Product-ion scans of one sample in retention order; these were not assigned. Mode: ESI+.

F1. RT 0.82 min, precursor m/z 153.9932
strong (>30%): 112.967 71.941 130.977 109.959
medium (5-30%): 113.964 131.974 131.020 130.016 89.951 72.938

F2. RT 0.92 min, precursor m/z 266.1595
strong (>30%): 266.159 248.112
medium (5-30%): 230.102 116.071
weak (<5%): 182.080 86.060 98.060 120.065 87.044

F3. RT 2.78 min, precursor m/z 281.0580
strong (>30%): 240.031 258.042
medium (5-30%): 235.026 217.015 57.071
weak (<5%): 85.065 281.058 166.086 235.107

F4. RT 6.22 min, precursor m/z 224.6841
strong (>30%): 207.132
medium (5-30%): 200.972 165.054 148.095 207.065 165.110 164.127 165.122 179.137 155.975

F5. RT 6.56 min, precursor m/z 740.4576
strong (>30%): 740.456 162.127
medium (5-30%): 722.443
weak (<5%): 704.435 85.029 129.055 96.995 140.107 150.128 112.112

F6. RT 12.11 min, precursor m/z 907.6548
strong (>30%): 907.655
medium (5-30%): 847.629
weak (<5%): 449.018 396.124

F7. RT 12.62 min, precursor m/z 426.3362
strong (>30%): 426.342
weak (<5%): 390.072 352.099 389.069 353.091 388.075 391.065 96.995 408.240 351.096

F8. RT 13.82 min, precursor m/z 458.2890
strong (>30%): 458.289 425.292
medium (5-30%): 398.267 413.291 177.078 346.273 176.071 428.323
weak (<5%): 445.280 440.283

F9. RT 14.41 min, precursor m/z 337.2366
strong (>30%): 319.226 337.234 301.215
medium (5-30%): 273.184 291.194 163.112 283.205 95.086 81.070 217.143

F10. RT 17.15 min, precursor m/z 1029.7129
strong (>30%): 969.689 273.220 1029.711
medium (5-30%): 909.669 255.210 637.456
weak (<5%): 161.132

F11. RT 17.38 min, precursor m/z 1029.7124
strong (>30%): 969.689 968.678 273.220 1029.712
medium (5-30%): 255.210 909.660 908.646 637.455 274.225 161.132

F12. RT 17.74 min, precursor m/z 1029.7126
strong (>30%): 969.689
medium (5-30%): 273.220 1029.715 909.671 968.682 255.209
weak (<5%): 637.454 161.132

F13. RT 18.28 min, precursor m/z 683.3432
strong (>30%): 683.341
medium (5-30%): 623.324 622.557
weak (<5%): 428.315 273.221 577.280 637.297 255.210 218.204 107.085

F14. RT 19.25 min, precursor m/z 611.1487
strong (>30%): 172.115 116.053
medium (5-30%): 57.070 59.991 356.069 355.069 173.118
weak (<5%): 91.058 239.095

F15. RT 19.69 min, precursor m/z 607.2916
strong (>30%): 607.293
medium (5-30%): 495.265 533.252 551.327 439.202
weak (<5%): 535.271 172.115 68.078 308.297 383.143

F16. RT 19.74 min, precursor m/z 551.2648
strong (>30%): 551.264
weak (<5%): 495.267 507.274 95.086 81.070 515.442 439.202 463.209 109.101 57.071

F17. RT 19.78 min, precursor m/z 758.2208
strong (>30%): 299.061 359.028 167.055 758.221 503.106 91.058 239.095
medium (5-30%): 429.088 355.070 415.036

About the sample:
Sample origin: Solanum pseudoquina
MS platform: Q Exactive Plus
Preparation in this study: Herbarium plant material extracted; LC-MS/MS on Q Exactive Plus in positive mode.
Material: herbarium plant specimen
Method: positive mode, Q Exactive Plus
Project: RFA Herbarium Solanum samples 2018
Tags: Solanum, Herbarium
Accession: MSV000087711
